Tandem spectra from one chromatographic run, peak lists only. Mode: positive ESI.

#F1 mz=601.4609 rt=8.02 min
  601.4651 = 100
  345.2032 = 21
  346.2028 = 8
  599.4255 = 4
  544.8698 = 3
  333.1710 = 2
  344.2454 = 2
  166.0896 = 2
  234.1149 = 2
  277.2473 = 2
  360.9377 = 2
  109.0607 = 2
  317.1632 = 2
  178.1115 = 2
  158.9618 = 2
  510.0804 = 2
  206.1238 = 2
  503.3128 = 2
  93.0636 = 2
  201.0483 = 2
  296.1596 = 2
  196.2281 = 2
  318.1490 = 2
  321.1641 = 2
  215.1123 = 2
  316.2260 = 2
  594.8596 = 2
  598.9143 = 2

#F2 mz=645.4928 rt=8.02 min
  645.4916 = 100
  643.4692 = 7
  317.1718 = 6
  345.2071 = 6
  335.1823 = 6
  389.2389 = 6
  279.1609 = 6
  417.2867 = 5
  347.2155 = 5
  391.2449 = 5
  643.5798 = 5
  363.2145 = 4
  464.8264 = 4
  487.7504 = 4
  476.3518 = 4
  609.4093 = 4
  390.2291 = 4
  577.1752 = 4
  319.1926 = 4
  321.1352 = 4
  149.0240 = 4
  209.0770 = 4
  213.1251 = 4
  620.7316 = 4
  334.1965 = 4
  333.1611 = 4
  291.1609 = 4
  371.2286 = 4

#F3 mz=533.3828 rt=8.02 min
  533.3810 = 100
  249.1129 = 12
  531.3805 = 10
  275.1262 = 7
  251.1178 = 6
  125.0974 = 5
  382.2509 = 5
  187.0733 = 5
  465.3434 = 5
  291.2627 = 4
  402.2749 = 4
  336.3008 = 4
  531.2314 = 4
  278.1452 = 4
  364.3646 = 4
  419.6677 = 4
  370.7077 = 4
  414.9234 = 4
  505.5860 = 4
  272.9894 = 4
  467.3587 = 4
  173.1513 = 4
  463.8152 = 4
  191.0601 = 4
  90.9731 = 4
  391.3233 = 4
  141.0646 = 3
  265.1389 = 3

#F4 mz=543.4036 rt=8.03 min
  261.1447 = 100
  543.4063 = 48
  262.1443 = 32
  477.3460 = 11
  541.3824 = 11
  372.2330 = 9
  311.2425 = 8
  361.2476 = 8
  263.1563 = 8
  289.1471 = 8
  123.1082 = 7
  163.1100 = 7
  276.1227 = 7
  287.1576 = 7
  541.0242 = 7
  259.7883 = 7
  289.1795 = 7
  457.3478 = 7
  475.3021 = 7
  175.1113 = 7
  296.2144 = 7
  111.0800 = 6
  164.1579 = 6
  185.1338 = 6
  291.1499 = 6
  483.6618 = 6
  310.1595 = 6
  261.0108 = 6

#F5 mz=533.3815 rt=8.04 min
  533.3810 = 100
  276.1310 = 4
  221.1115 = 4
  249.1116 = 3
  531.4105 = 3
  531.3648 = 3
  403.8074 = 3
  405.3473 = 2
  223.1634 = 2
  129.9869 = 2
  228.1354 = 2
  109.1125 = 2
  179.1122 = 2
  480.2477 = 2
  449.2822 = 2
  475.3364 = 2
  530.3560 = 2
  469.4028 = 2
  261.1584 = 2
  387.1920 = 2
  507.6667 = 2
  295.2054 = 2
  466.7313 = 2
  252.2609 = 2
  271.1624 = 2
  279.1475 = 2
  426.9212 = 2
  205.1171 = 2

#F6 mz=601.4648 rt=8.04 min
  601.4621 = 100
  599.4471 = 21
  345.1995 = 17
  343.1962 = 7
  535.4005 = 5
  226.9460 = 5
  109.0689 = 5
  366.1580 = 5
  598.4435 = 4
  263.1222 = 4
  233.1148 = 4
  533.3845 = 4
  321.1750 = 4
  599.5192 = 4
  599.1097 = 4
  347.1843 = 4
  244.9714 = 4
  265.9617 = 4
  317.1700 = 4
  544.3913 = 4
  121.0977 = 3
  492.4116 = 3
  599.3773 = 3
  113.0544 = 3
  181.1431 = 3
  235.1380 = 3
  359.2093 = 3
  461.3856 = 3

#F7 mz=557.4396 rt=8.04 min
  557.4382 = 100
  303.1613 = 7
  301.1396 = 6
  305.1767 = 4
  317.1668 = 3
  133.9350 = 3
  302.1779 = 3
  302.1442 = 2
  198.0902 = 2
  189.0828 = 2
  399.1818 = 2
  305.0710 = 2
  198.1210 = 2
  299.1638 = 2
  538.8290 = 2
  203.1625 = 2
  278.1947 = 2
  358.3543 = 2
  221.1144 = 2
  304.1672 = 2
  158.9691 = 2
  287.1203 = 2
  293.6768 = 2
  338.1555 = 2
  345.2826 = 2
  197.1147 = 2
  226.9506 = 2
  491.3311 = 2

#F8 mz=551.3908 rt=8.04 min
  551.3879 = 100
  239.1214 = 15
  295.1505 = 12
  240.1435 = 10
  161.0947 = 9
  310.3168 = 9
  322.3190 = 8
  109.1104 = 8
  146.9991 = 8
  535.3499 = 8
  301.2006 = 8
  213.1249 = 8
  314.1924 = 8
  164.9306 = 8
  523.2319 = 8
  541.7084 = 7
  105.0856 = 7
  215.1296 = 7
  299.1592 = 7
  364.8958 = 7
  549.4081 = 7
  109.8553 = 7
  235.1228 = 7
  293.1659 = 7
  296.1525 = 7
  306.1625 = 7
  314.3016 = 7
  379.2010 = 7

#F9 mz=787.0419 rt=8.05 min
  787.0405 = 100
  783.5251 = 22
  784.5005 = 14
  784.5562 = 14
  783.5594 = 12
  784.0224 = 10
  501.2790 = 9
  473.3434 = 9
  279.1640 = 8
  545.3939 = 8
  353.1376 = 8
  765.4542 = 8
  719.5333 = 8
  317.2095 = 8
  309.1729 = 7
  214.1566 = 7
  317.9501 = 7
  654.4330 = 7
  699.4333 = 7
  750.5147 = 7
  233.1755 = 7
  494.3018 = 7
  765.5092 = 7
  366.1446 = 7
  226.9550 = 7
  393.1975 = 7
  109.0959 = 6
  246.1461 = 6

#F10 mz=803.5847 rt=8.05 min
  736.5344 = 100
  801.5498 = 68
  737.5381 = 62
  214.1555 = 38
  173.1535 = 33
  243.1746 = 24
  185.1304 = 19
  503.3635 = 19
  545.3799 = 19
  151.1113 = 19
  117.0910 = 18
  799.5998 = 18
  226.9730 = 18
  547.3716 = 18
  739.5298 = 17
  289.2413 = 17
  353.2284 = 17
  488.2990 = 16
  800.5652 = 15
  265.9644 = 15
  367.2127 = 14
  417.2512 = 14
  534.3060 = 14
  774.5246 = 14
  331.2294 = 13
  219.2497 = 13
  330.7518 = 13
  799.6949 = 13

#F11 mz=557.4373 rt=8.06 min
  557.4372 = 100
  555.4158 = 17
  555.3959 = 12
  301.1788 = 12
  301.1390 = 10
  303.1576 = 9
  305.1678 = 9
  329.2093 = 9
  302.1441 = 7
  361.7838 = 7
  500.4166 = 6
  491.3705 = 6
  524.6425 = 5
  187.1410 = 5
  105.0671 = 5
  143.0837 = 5
  193.1178 = 5
  275.1291 = 5
  304.1654 = 5
  401.2929 = 5
  261.1132 = 5
  275.1649 = 5
  329.2345 = 5
  165.0991 = 5
  171.1838 = 5
  403.3158 = 5
  529.4036 = 5
  173.1327 = 5

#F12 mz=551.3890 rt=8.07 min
  551.3896 = 100
  549.3978 = 32
  239.1208 = 32
  296.1454 = 17
  122.1392 = 12
  262.2519 = 11
  107.0926 = 11
  283.0510 = 11
  531.3497 = 11
  403.3677 = 10
  125.1062 = 10
  319.9065 = 10
  99.0515 = 9
  326.2935 = 9
  483.3506 = 9
  531.3940 = 9
  133.0917 = 9
  255.2664 = 9
  308.1801 = 9
  169.1088 = 9
  281.1841 = 9
  291.1568 = 9
  378.8137 = 9
  453.1832 = 9
  90.0762 = 8
  152.0685 = 8
  296.1728 = 8
  369.2309 = 8

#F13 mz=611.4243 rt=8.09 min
  611.4233 = 100
  609.4272 = 7
  609.7505 = 6
  608.7515 = 4
  608.4500 = 2
  609.0854 = 2
  411.3607 = 2
  609.9082 = 2
  359.2158 = 2
  608.4007 = 2
  313.2767 = 1
  441.3393 = 1
  609.2474 = 1
  457.3286 = 1
  217.1057 = 1
  359.1747 = 1
  315.1553 = 1
  329.1302 = 1
  602.2291 = 1
  125.0995 = 1
  331.1563 = 1
  533.4790 = 1
  360.2766 = 1
  433.3344 = 1
  597.3936 = 1
  485.3158 = 1

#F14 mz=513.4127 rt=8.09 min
  513.4119 = 100
  259.1322 = 12
  378.2221 = 10
  229.8626 = 10
  511.3112 = 10
  189.2223 = 10
  67.9553 = 9
  392.2952 = 9
  227.0645 = 9
  511.4044 = 9
  307.2025 = 9
  235.1228 = 9
  269.1067 = 9
  343.8911 = 9
  158.9610 = 8
  337.7973 = 8
  107.0844 = 8
  243.9579 = 8
  441.1498 = 8
  131.0876 = 7
  233.1057 = 7
  140.0673 = 7
  261.1391 = 7
  108.0785 = 7
  247.1391 = 7
  255.1649 = 7
  261.1712 = 6
  466.2976 = 6

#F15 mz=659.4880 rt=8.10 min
  403.2443 = 100
  401.2274 = 46
  659.4805 = 45
  404.2465 = 39
  657.4724 = 28
  402.2354 = 17
  347.2197 = 12
  377.2308 = 11
  361.2109 = 10
  405.2560 = 9
  233.0763 = 8
  379.2398 = 8
  149.0627 = 7
  592.4077 = 7
  198.1210 = 6
  299.1577 = 6
  213.1772 = 6
  573.3214 = 6
  194.9682 = 6
  389.2372 = 6
  213.1075 = 6
  405.3873 = 6
  451.9568 = 6
  247.1390 = 6
  272.1455 = 6
  307.1874 = 6
  363.1958 = 6
  367.1936 = 6

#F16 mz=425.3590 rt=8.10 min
  425.3586 = 100
  84.8952 = 7
  380.8407 = 6
  203.1314 = 6
  177.1166 = 6
  159.1252 = 6
  195.1402 = 6
  100.8726 = 5
  227.1574 = 5
  236.0506 = 5
  157.0986 = 5
  236.8088 = 5
  393.3485 = 5
  418.1615 = 5
  120.0845 = 5
  123.1214 = 5
  145.0959 = 5
  227.2233 = 5
  229.1607 = 5
  301.2240 = 5
  411.3563 = 5
  181.0815 = 4
  259.2403 = 4
  345.2641 = 4
  107.0824 = 4
  109.1042 = 4
  289.2067 = 4
  423.1369 = 4

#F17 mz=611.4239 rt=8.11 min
  611.4246 = 100
  609.4224 = 3
  608.7467 = 3
  609.0832 = 2
  609.7548 = 1
  261.1486 = 1
  608.4549 = 1
  459.3461 = 1
  267.1549 = 1
  359.1821 = 1
  500.3901 = 1
  609.4976 = 1
  233.1461 = 1
  603.8010 = 1
  109.0751 = 1
  609.8279 = 1
  540.8662 = 1
  608.9874 = 1
  315.1658 = 1

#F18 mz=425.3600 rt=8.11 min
  425.3599 = 100
  109.0966 = 17
  149.1379 = 13
  175.1058 = 12
  121.1064 = 12
  107.0844 = 12
  393.3490 = 11
  95.0881 = 11
  91.0564 = 10
  133.0984 = 10
  143.0837 = 10
  199.1102 = 9
  107.0556 = 8
  246.1460 = 8
  145.1065 = 7
  394.3495 = 7
  59.9665 = 7
  239.0846 = 7
  369.3059 = 7
  402.7491 = 7
  158.0703 = 7
  189.1479 = 7
  163.1082 = 7
  183.1123 = 7
  185.1312 = 7
  161.8172 = 6
  262.9834 = 6
  411.3631 = 6

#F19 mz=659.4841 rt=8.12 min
  403.2460 = 100
  659.4841 = 51
  401.2314 = 49
  657.4667 = 39
  404.2491 = 20
  405.2374 = 17
  385.2287 = 16
  656.4514 = 14
  405.2604 = 12
  399.2174 = 11
  233.0803 = 8
  218.9141 = 8
  402.2302 = 8
  317.1708 = 7
  361.2320 = 7
  377.1989 = 7
  407.2448 = 7
  123.0397 = 6
  384.2218 = 6
  406.2318 = 6
  417.2307 = 6
  238.0527 = 6
  218.0676 = 6
  249.1468 = 6
  375.2116 = 6
  157.1001 = 6
  218.2791 = 6
  389.2474 = 6

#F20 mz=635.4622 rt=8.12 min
  635.4692 = 100
  633.4469 = 72
  211.0958 = 71
  633.4612 = 69
  226.9536 = 48
  377.2324 = 36
  632.4386 = 30
  377.1899 = 24
  111.0778 = 22
  159.9659 = 18
  375.2780 = 18
  609.0770 = 17
  609.7604 = 17
  616.4777 = 17
  90.9767 = 16
  361.2395 = 16
  391.3071 = 16
  573.4306 = 16
  135.1365 = 16
  158.9659 = 16
  311.1860 = 16
  109.1021 = 16
  115.0590 = 16
  331.1677 = 16
  351.1598 = 15
  429.2654 = 15
  473.3744 = 15
  173.0726 = 15

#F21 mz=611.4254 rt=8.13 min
  611.4260 = 100
  609.0867 = 2
  609.4231 = 1
  608.7520 = 1
  609.7480 = 1
  609.4654 = 1
  608.4453 = 1

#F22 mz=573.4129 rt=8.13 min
  317.1713 = 100
  573.4147 = 23
  318.1740 = 21
  319.1803 = 5
  307.1931 = 4
  571.4473 = 4
  550.7030 = 3
  571.3947 = 3
  292.1649 = 3
  315.1562 = 2
  316.1591 = 2
  291.1528 = 2
  125.0930 = 2
  299.1580 = 2

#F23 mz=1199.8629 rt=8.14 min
  1199.8556 = 100
  446.9998 = 5
  362.9193 = 4
  387.2629 = 4
  245.9904 = 4
  227.0348 = 4
  551.0186 = 4
  469.2225 = 4
  632.4684 = 4
  777.4230 = 4
  1197.7153 = 4
  691.4474 = 4
  888.9196 = 4
  1197.8030 = 4
  71.0217 = 4
  289.9646 = 4
  505.2000 = 4
  706.5012 = 4
  259.2310 = 3
  719.4453 = 3
  216.9243 = 3
  427.2293 = 3
  516.4865 = 3
  942.8075 = 3
  233.0786 = 3
  446.8022 = 3
  860.5683 = 3
  473.3060 = 3

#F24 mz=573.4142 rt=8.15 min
  317.1738 = 100
  573.4132 = 20
  318.1761 = 19
  319.1819 = 6
  291.1601 = 2
  315.1559 = 2

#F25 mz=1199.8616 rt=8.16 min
  1199.8601 = 100
  226.9483 = 8
  573.4426 = 6
  1197.8311 = 6
  291.2087 = 5
  605.4208 = 4
  647.4636 = 4
  193.8762 = 3
  1096.8768 = 3
  345.2093 = 3
  582.2794 = 3
  317.1732 = 3
  589.3588 = 3
  145.0195 = 3
  340.2215 = 3
  856.0076 = 3
  1124.5103 = 3
  1166.0551 = 3
  317.2141 = 3
  521.2516 = 3
  531.3878 = 3
  864.6627 = 3
  243.9428 = 3
  695.4828 = 3
  1179.6404 = 3
  612.0192 = 3
  815.0927 = 3
  789.4562 = 3

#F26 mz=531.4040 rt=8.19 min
  275.1613 = 100
  531.4095 = 78
  233.1120 = 61
  277.1718 = 30
  261.1436 = 26
  273.1470 = 23
  529.3901 = 22
  276.1603 = 21
  191.0706 = 18
  235.1267 = 18
  318.7852 = 16
  279.1609 = 15
  289.1830 = 15
  396.3786 = 15
  276.2055 = 14
  309.9146 = 14
  484.3752 = 13
  81.0700 = 13
  100.0755 = 13
  150.1354 = 13
  262.1430 = 13
  231.0583 = 12
  257.2564 = 12
  374.3924 = 12
  116.0660 = 12
  161.1075 = 12
  296.1769 = 12
  489.5880 = 12

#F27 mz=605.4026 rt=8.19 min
  605.4057 = 100
  603.4271 = 48
  545.3862 = 16
  493.2767 = 15
  602.4413 = 13
  346.2029 = 12
  207.0616 = 12
  225.0754 = 11
  321.1290 = 11
  319.1595 = 10
  345.1948 = 9
  538.3822 = 9
  433.2575 = 9
  365.1477 = 9
  333.1633 = 7
  524.3932 = 7
  579.5331 = 7
  494.2798 = 7
  205.1174 = 7
  265.9548 = 7
  317.1735 = 6
  321.2423 = 6
  347.2812 = 6
  346.2324 = 6
  507.3584 = 6
  567.6183 = 6
  74.9300 = 6
  243.1638 = 6

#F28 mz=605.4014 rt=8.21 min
  605.4077 = 100
  603.4247 = 53
  225.0765 = 47
  161.0610 = 46
  545.3804 = 44
  207.0601 = 36
  320.1828 = 32
  602.4584 = 30
  179.0709 = 29
  347.2169 = 29
  323.1862 = 28
  493.2731 = 26
  546.3833 = 25
  117.0662 = 24
  433.2548 = 24
  321.1331 = 23
  541.4258 = 23
  133.0647 = 21
  537.3987 = 21
  162.0626 = 21
  602.4057 = 17
  347.1756 = 16
  158.0628 = 16
  239.0938 = 16
  270.7433 = 16
  318.1758 = 15
  208.0690 = 15
  171.1214 = 15

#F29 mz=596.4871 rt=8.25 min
  317.1743 = 100
  318.1761 = 18
  345.1993 = 15
  575.3932 = 11
  195.0974 = 10
  295.1898 = 10
  183.0993 = 9
  315.1552 = 9
  133.0984 = 9
  594.7319 = 8
  153.0939 = 8
  127.0753 = 8
  281.1837 = 8
  594.4330 = 8
  527.3188 = 8
  126.0731 = 7
  311.1294 = 7
  209.1201 = 7
  134.1097 = 7
  139.0827 = 7
  303.2395 = 7
  149.0932 = 7
  151.1115 = 7
  221.9753 = 7
  594.4931 = 7
  260.1852 = 6
  277.1824 = 6
  139.1067 = 6

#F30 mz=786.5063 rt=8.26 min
  786.5173 = 100
  346.1642 = 54
  784.5477 = 47
  503.2953 = 43
  784.6115 = 35
  726.4932 = 32
  318.1744 = 31
  260.2417 = 28
  221.0833 = 24
  505.3050 = 24
  158.9689 = 23
  784.0375 = 23
  727.5046 = 22
  529.3096 = 22
  419.1982 = 21
  364.1682 = 21
  307.1547 = 21
  173.0681 = 21
  783.5386 = 21
  300.1585 = 20
  419.2322 = 19
  442.2229 = 19
  769.5292 = 19
  784.4922 = 19
  403.2102 = 18
  533.3167 = 18
  554.3406 = 18
  614.3624 = 17

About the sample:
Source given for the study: Homo sapiens
MS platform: maXis
Study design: Swab samples were collected from a laptop surface and analysed by LC-MS/MS to profile surface chemistry.
Preparation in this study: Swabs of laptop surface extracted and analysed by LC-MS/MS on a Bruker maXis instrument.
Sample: material: laptop surface swab; setting: laptop surface
Project: laptop v3
